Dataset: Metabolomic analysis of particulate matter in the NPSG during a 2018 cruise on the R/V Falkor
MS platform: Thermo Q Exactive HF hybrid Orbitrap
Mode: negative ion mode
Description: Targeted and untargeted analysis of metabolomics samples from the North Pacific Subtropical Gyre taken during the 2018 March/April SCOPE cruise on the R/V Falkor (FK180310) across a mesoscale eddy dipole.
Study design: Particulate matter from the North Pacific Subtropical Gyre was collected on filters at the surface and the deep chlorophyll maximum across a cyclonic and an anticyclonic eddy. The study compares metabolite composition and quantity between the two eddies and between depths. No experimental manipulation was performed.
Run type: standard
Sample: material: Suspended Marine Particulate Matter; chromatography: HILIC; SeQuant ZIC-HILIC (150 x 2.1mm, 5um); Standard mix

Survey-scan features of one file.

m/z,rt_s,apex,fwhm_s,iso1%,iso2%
120.019,1194,1.9e5,9,-,-
132.019,1194,1.7e5,15,-,-
228.089,1194,1.6e5,35,-,-
138.019,1194,1.3e5,9,-,-
192.972,1194,1.1e5,26,-,-
188.954,1194,1.1e5,10,-,-
135.067,1194,1.0e5,7,-,-
146.024,1194,1.0e5,17,-,-
69.008,1195,2.9e5,14,-,-
184.062,1195,2.4e5,7,-,-
87.008,1195,2.2e5,40,-,-
203.093,1195,2.0e5,13,-,-
76.987,1195,1.7e5,9,-,-
156.056,1195,1.6e5,10,-,-
112.039,1195,1.5e5,6,-,-
203.057,1195,1.1e5,20,-,-
60.957,1196,2.5e5,14,-,-
277.918,1196,1.5e5,31,-,-
166.054,1196,1.1e5,10,-,-
248.922,1197,2.0e5,40,-,-
227.269,1197,1.7e5,26,-,-
304.921,1197,1.5e5,37,-,-
249.970,1197,1.1e5,25,-,-
61.017,1198,6.4e5,9,-,-
60.967,1198,5.0e5,12,-,-
156.942,1199,3.0e5,57,-,-
162.959,1199,1.3e5,57,-,-
143.070,1199,1.2e5,39,-,-
268.919,1200,1.3e5,21,-,-
60.957,1201,3.0e5,39,-,-
116.933,1201,1.2e5,33,-,-
92.032,1202,1.0e5,6,-,-
124.051,1203,6.6e5,6,-,-
108.019,1203,6.4e5,5,-,-
61.001,1203,5.5e5,10,-,-
99.019,1203,4.7e5,5,-,-
147.067,1203,4.4e5,15,-,-
189.078,1203,4.2e5,9,-,-
137.035,1203,4.2e5,5,-,-
146.035,1203,3.8e5,9,-,-
96.008,1203,3.3e5,12,-,-
76.003,1203,3.2e5,7,-,-
98.035,1203,2.5e5,12,-,-
108.056,1203,2.2e5,20,-,-
84.019,1203,1.7e5,13,-,-
210.078,1203,1.7e5,30,-,-
159.030,1203,1.1e5,10,-,-
66.009,1204,8.1e5,6,-,-
131.035,1204,8.0e5,14,-,-
107.024,1204,8.0e5,8,-,-
121.051,1204,8.0e5,22,-,-
95.024,1204,6.7e5,6,-,-
86.024,1204,6.7e5,12,-,-
98.024,1204,6.5e5,5,-,-
150.066,1204,6.2e5,14,-,-
110.035,1204,6.1e5,5,-,-
157.051,1204,6.0e5,8,-,-
125.035,1204,5.5e5,5,-,-
82.040,1204,5.0e5,13,-,-
107.043,1204,4.8e5,14,-,-
186.078,1204,4.2e5,9,-,-
162.066,1204,4.2e5,11,-,-
138.066,1204,4.2e5,5,-,-
97.040,1204,4.1e5,5,-,-
111.055,1204,3.9e5,5,-,-
152.046,1204,3.9e5,5,-,-
111.019,1204,3.9e5,12,-,-
187.062,1204,3.7e5,9,-,-
113.035,1204,3.6e5,6,-,-
164.046,1204,3.6e5,7,-,-
114.019,1204,3.6e5,4,-,-
160.051,1204,3.5e5,14,-,-
177.078,1204,3.2e5,6,-,-
140.046,1204,3.2e5,12,-,-
173.046,1204,3.1e5,14,-,-
202.073,1204,2.7e5,14,-,-
138.030,1204,2.7e5,4,-,-
172.062,1204,2.7e5,8,-,-
94.004,1204,2.4e5,11,-,-
216.089,1204,2.4e5,13,-,-
205.073,1204,2.2e5,8,-,-
160.062,1204,2.0e5,9,-,-
60.974,1204,2.0e5,40,-,-
165.077,1204,2.0e5,42,-,-
135.030,1204,1.9e5,15,-,-
179.057,1204,1.9e5,12,-,-
193.073,1204,1.8e5,11,-,-
135.019,1204,1.7e5,6,-,-
76.987,1204,1.7e5,12,-,-
84.008,1204,1.7e5,21,-,-
104.024,1204,1.7e5,6,-,-
137.046,1204,1.7e5,29,-,-
157.015,1204,1.6e5,30,-,-
151.062,1204,1.6e5,11,-,-
162.030,1204,1.4e5,10,-,-
126.030,1204,1.4e5,11,-,-
101.034,1204,1.2e5,27,-,-
165.041,1204,1.2e5,6,-,-
158.046,1204,1.1e5,5,-,-
116.034,1204,1.1e5,5,-,-
168.041,1204,1.0e5,8,-,-
134.071,1205,1.8e5,15,-,-
188.057,1205,1.7e5,10,-,-
141.030,1205,1.3e5,20,-,-
171.138,1206,1.0e5,31,-,-
61.017,1207,6.5e5,15,-,-
60.967,1207,5.9e5,11,-,-
174.078,1207,1.1e5,8,-,-
190.073,1208,2.8e5,9,-,-
141.965,1208,2.0e5,49,-,-
123.901,1208,1.4e5,22,-,-
143.070,1208,1.1e5,16,-,-
100.003,1208,1.1e5,21,-,-
151.050,1209,1.7e5,20,-,-
93.008,1211,4.1e5,16,-,-
174.067,1211,2.1e5,12,-,-
61.027,1211,2.1e5,9,-,-
108.039,1211,1.9e5,23,-,-
100.039,1211,1.7e5,12,-,-
150.030,1212,3.2e5,5,-,-
227.270,1212,2.0e5,15,-,-
133.059,1212,1.5e5,38,-,-
60.979,1212,1.4e5,23,-,-
173.977,1212,1.3e5,22,-,-
226.054,1212,1.0e5,6,-,-
60.870,1213,6.8e5,5,-,-
109.941,1216,2.4e5,65,-,-
85.028,1216,1.1e5,7,-,-
61.009,1217,1.8e5,14,-,-
61.027,1218,3.3e5,19,-,-
220.179,1218,2.1e5,45,-,-
265.910,1218,1.3e5,6,-,-
60.870,1219,5.5e5,12,-,-
60.957,1220,2.3e5,12,-,-
135.019,1221,1.3e5,6,-,-
60.947,1222,1.9e5,18,-,-
127.039,1222,1.2e5,13,-,-
339.905,1224,1.1e5,33,-,-
184.937,1225,4.9e5,57,-,-
192.972,1225,1.5e5,33,-,-
249.970,1225,1.1e5,10,-,-
151.062,1226,1.0e5,14,-,-
135.030,1227,1.3e5,14,-,-
60.974,1230,1.7e5,28,-,-
111.055,1231,4.6e5,6,-,-
61.009,1231,1.9e5,11,-,-
159.030,1231,1.3e5,11,-,-
124.051,1232,5.9e5,5,-,-
125.035,1232,5.8e5,5,-,-
137.035,1232,3.8e5,5,-,-
140.046,1232,3.3e5,4,-,-
113.035,1232,3.3e5,6,-,-
127.050,1232,3.0e5,8,-,-
96.056,1232,2.1e5,29,-,-
134.071,1232,1.8e5,7,-,-
151.051,1232,1.7e5,11,-,-
84.008,1232,1.5e5,14,-,-
191.975,1232,1.4e5,33,-,-
157.015,1232,1.3e5,32,-,-
180.077,1232,1.2e5,18,-,-
94.992,1232,1.2e5,19,-,-
137.940,1233,4.7e5,60,-,-
61.036,1233,2.1e5,29,-,-
60.947,1233,1.9e5,27,-,-
60.967,1234,7.2e5,7,-,-
61.017,1234,5.3e5,7,-,-
227.273,1234,1.5e5,12,-,-
171.138,1234,1.3e5,8,-,-
277.130,1234,1.1e5,23,-,-
61.001,1234,5.6e5,7,-,-
203.057,1234,1.3e5,20,-,-
111.936,1235,1.1e5,6,-,-
60.967,1236,5.4e5,5,-,-
143.070,1236,1.3e5,29,-,-
166.054,1236,1.2e5,11,-,-
158.008,1236,1.1e5,5,-,-
134.981,1237,4.5e5,52,-,-
206.952,1237,1.2e5,35,-,-
93.008,1238,5.4e5,7,-,-
90.009,1238,5.1e5,8,-,-
177.078,1238,4.6e5,6,-,-
202.073,1238,4.2e5,5,-,-
172.062,1238,3.4e5,5,-,-
135.030,1238,2.6e5,3,-,-
174.067,1238,2.4e5,20,-,-
200.094,1238,1.9e5,17,-,-
183.067,1238,1.8e5,16,-,-
132.019,1238,1.6e5,12,-,-
156.056,1238,1.5e5,22,-,-
196.062,1238,1.5e5,19,-,-
225.089,1238,1.4e5,18,-,-
226.073,1238,1.4e5,20,-,-
147.030,1238,1.4e5,10,-,-
199.062,1238,1.3e5,12,-,-
135.019,1238,1.3e5,16,-,-
67.029,1238,1.3e5,5,-,-
61.017,1239,6.4e5,22,-,-
60.869,1239,5.6e5,12,-,-
186.933,1239,2.4e5,41,-,-
61.027,1240,2.8e5,20,-,-
159.030,1240,1.5e5,13,-,-
107.037,1240,1.3e5,10,-,-
200.057,1240,1.2e5,8,-,-
210.059,1242,1.5e5,105,-,-
61.009,1243,1.5e5,12,-,-
215.093,1243,1.1e5,7,-,-
60.967,1246,5.4e5,7,-,-
123.901,1247,9.9e4,8,-,-
108.019,1248,6.8e5,12,-,-
82.040,1248,6.2e5,6,-,-
107.043,1248,5.5e5,12,-,-
99.019,1248,3.6e5,15,-,-
113.035,1248,3.1e5,9,-,-
184.062,1248,2.8e5,6,-,-
94.004,1248,2.4e5,13,-,-
110.024,1248,2.2e5,24,-,-
104.024,1248,1.6e5,21,-,-
72.992,1248,1.5e5,13,-,-
146.054,1248,1.5e5,11,-,-
135.019,1248,1.4e5,7,-,-
177.041,1248,1.3e5,27,-,-
137.046,1248,1.3e5,10,-,-
108.039,1248,1.2e5,27,-,-
60.957,1249,2.5e5,18,-,-
206.952,1249,9.9e4,12,-,-
60.974,1250,1.8e5,19,-,-
60.978,1250,1.5e5,18,-,-
133.984,1251,3.7e5,10,-,-
89.023,1251,1.3e5,16,-,-
264.922,1252,1.1e5,7,-,-
107.037,1254,1.3e5,5,-,-
215.074,1256,1.7e5,33,-,-
257.922,1256,1.3e5,11,-,-
322.918,1256,1.2e5,19,-,-
277.918,1258,1.5e5,7,-,-
174.974,1258,1.2e5,18,-,-
249.422,1258,1.0e5,5,-,-
213.073,1260,1.5e5,8,-,-
204.089,1260,1.2e5,29,-,-
149.035,1260,1.1e5,20,-,-
196.062,1260,9.9e4,15,-,-
84.008,1261,1.6e5,26,-,-
135.067,1261,1.5e5,16,-,-
141.066,1261,1.5e5,8,-,-
225.089,1261,1.5e5,14,-,-
180.077,1261,1.2e5,7,-,-
132.019,1261,1.1e5,10,-,-
451.852,1262,1.6e5,6,-,-
177.041,1262,1.3e5,7,-,-
200.094,1262,1.1e5,13,-,-
114.985,1263,2.6e5,13,-,-
61.027,1263,2.5e5,34,-,-
60.869,1264,3.9e5,5,-,-
198.956,1264,1.8e5,21,-,-
84.019,1265,1.5e5,8,-,-
60.978,1265,1.4e5,15,-,-
217.073,1265,1.4e5,14,-,-
255.100,1265,9.9e4,6,-,-
238.949,1266,3.2e5,23,-,-
304.921,1266,1.8e5,19,-,-
239.949,1266,1.1e5,11,-,-
259.119,1267,1.2e5,5,-,-
158.975,1268,1.8e5,5,-,-
204.089,1268,1.3e5,4,-,-
215.093,1268,1.1e5,7,-,-
222.915,1268,8.1e5,16,-,-
262.908,1268,7.2e5,12,-,-
206.937,1268,5.4e5,12,-,-
259.920,1268,2.9e5,9,-,-
107.037,1268,1.6e5,12,-,-
60.957,1269,3.0e5,29,-,-
292.906,1269,2.8e5,11,-,-
213.073,1269,2.0e5,4,-,-
185.082,1270,2.5e5,15,-,-
151.050,1270,2.4e5,14,-,-
230.924,1270,1.6e5,6,-,-
142.040,1270,1.5e5,14,-,-
365.884,1271,2.1e5,19,-,-
220.950,1271,1.8e5,12,-,-
380.871,1271,1.6e5,5,-,-
157.015,1271,1.6e5,4,-,-
116.933,1271,1.2e5,14,-,-
80.964,1272,5.3e5,17,-,-
60.967,1272,5.1e5,7,-,-
345.888,1272,2.7e5,18,-,-
325.891,1272,2.1e5,19,-,-
537.821,1272,2.1e5,16,-,-
196.935,1272,1.8e5,12,-,-
60.869,1273,8.0e5,10,-,-
60.967,1273,6.4e5,19,-,-
186.078,1273,5.4e5,24,-,-
135.055,1273,4.6e5,12,-,-
61.027,1273,3.5e5,20,-,-
89.013,1273,3.4e5,16,-,-
94.029,1273,3.2e5,14,-,-
147.030,1273,3.1e5,12,-,-
184.062,1273,2.8e5,18,-,-
179.057,1273,2.7e5,14,-,-
228.089,1273,2.7e5,40,-,-
161.082,1273,2.3e5,12,-,-
210.078,1273,2.2e5,11,-,-
160.062,1273,1.9e5,12,-,-
119.060,1273,1.9e5,23,-,-
60.974,1273,1.8e5,6,-,-
630.794,1273,1.3e5,6,-,-
172.051,1273,1.2e5,14,-,-
328.879,1274,6.6e5,16,-,-
139.050,1274,3.8e5,17,-,-
173.082,1274,3.1e5,12,-,-
270.917,1274,3.0e5,12,-,-
288.920,1274,2.7e5,20,-,-
287.923,1274,2.7e5,24,-,-
344.878,1275,5.6e5,12,-,-
61.002,1275,5.1e5,5,-,-
443.354,1275,4.8e5,19,-,-
434.844,1275,3.3e5,24,-,-
377.880,1275,2.2e5,7,-,-
451.852,1275,2.1e5,7,-,-
410.867,1276,6.9e5,20,-,-
311.892,1276,6.6e5,22,-,-
291.895,1276,6.0e5,23,-,-
284.906,1276,3.7e5,18,-,-
60.947,1276,3.2e5,21,-,-
556.806,1276,2.9e5,7,-,-
69.008,1276,5.5e5,8,-,-
251.421,1276,4.7e5,22,-,-
113.034,1276,4.7e5,11,-,-
201.078,1276,4.3e5,18,-,-
216.089,1276,3.9e5,20,-,-
76.003,1276,3.6e5,10,-,-
205.072,1276,3.3e5,23,-,-
72.992,1276,3.1e5,10,-,-
174.067,1276,2.8e5,19,-,-
84.019,1276,2.7e5,10,-,-
134.071,1276,2.6e5,12,-,-
72.008,1276,2.5e5,9,-,-
96.055,1276,2.5e5,14,-,-
100.039,1276,2.3e5,10,-,-
398.870,1276,2.1e5,16,-,-
842.725,1276,2.0e5,4,-,-
112.039,1276,2.0e5,9,-,-
243.919,1277,4.7e5,25,-,-
123.970,1277,4.3e5,23,-,-
123.019,1277,3.8e5,7,-,-
120.019,1277,3.5e5,13,-,-
94.003,1277,3.2e5,9,-,-
203.093,1277,2.0e5,19,-,-
761.250,1277,2.0e5,9,-,-
154.061,1277,1.9e5,8,-,-
124.001,1278,5.1e5,21,-,-
173.046,1278,4.1e5,24,-,-
191.057,1278,3.5e5,21,-,-
227.267,1278,3.4e5,18,-,-
178.061,1278,3.4e5,14,-,-
67.029,1278,3.3e5,10,-,-
198.078,1278,3.0e5,15,-,-
71.982,1278,3.0e5,11,-,-
362.891,1278,2.8e5,15,-,-
185.975,1278,2.8e5,10,-,-
549.319,1279,5.6e5,14,-,-
323.899,1279,3.9e5,15,-,-
190.954,1279,2.9e5,21,-,-
760.084,1279,1.9e5,7,-,-
569.315,1280,5.6e5,17,-,-
397.860,1280,5.3e5,21,-,-
343.897,1280,4.8e5,20,-,-
75.008,1280,3.9e5,14,-,-
576.804,1280,2.0e5,9,-,-
376.881,1281,7.7e5,19,-,-
315.402,1281,5.6e5,12,-,-
443.853,1281,5.5e5,15,-,-
897.705,1281,4.6e5,11,-,-
833.728,1281,4.2e5,14,-,-
708.767,1281,3.2e5,13,-,-
525.832,1281,2.5e5,17,-,-
146.979,1281,1.9e5,12,-,-
458.859,1282,8.1e5,23,-,-
655.288,1282,7.8e5,14,-,-
780.746,1282,7.0e5,4,-,-
866.713,1282,6.5e5,6,-,-
190.943,1282,6.1e5,22,-,-
767.415,1282,5.9e5,13,-,-
364.874,1282,5.7e5,22,-,-
310.935,1282,5.3e5,17,-,-
270.943,1282,5.0e5,16,-,-
419.868,1282,4.7e5,24,-,-
394.851,1282,4.5e5,20,-,-
416.899,1282,4.0e5,13,-,-
470.839,1282,3.2e5,20,-,-
568.834,1282,3.2e5,13,-,-
556.806,1282,2.9e5,8,-,-
454.852,1282,2.9e5,15,-,-
817.396,1282,2.5e5,12,-,-
431.869,1282,2.3e5,5,-,-
727.760,1283,8.1e5,14,-,-
496.337,1283,6.9e5,13,-,-
825.227,1283,6.6e5,6,-,-
864.719,1283,6.3e5,14,-,-
580.813,1283,5.8e5,13,-,-
239.929,1283,5.3e5,20,-,-
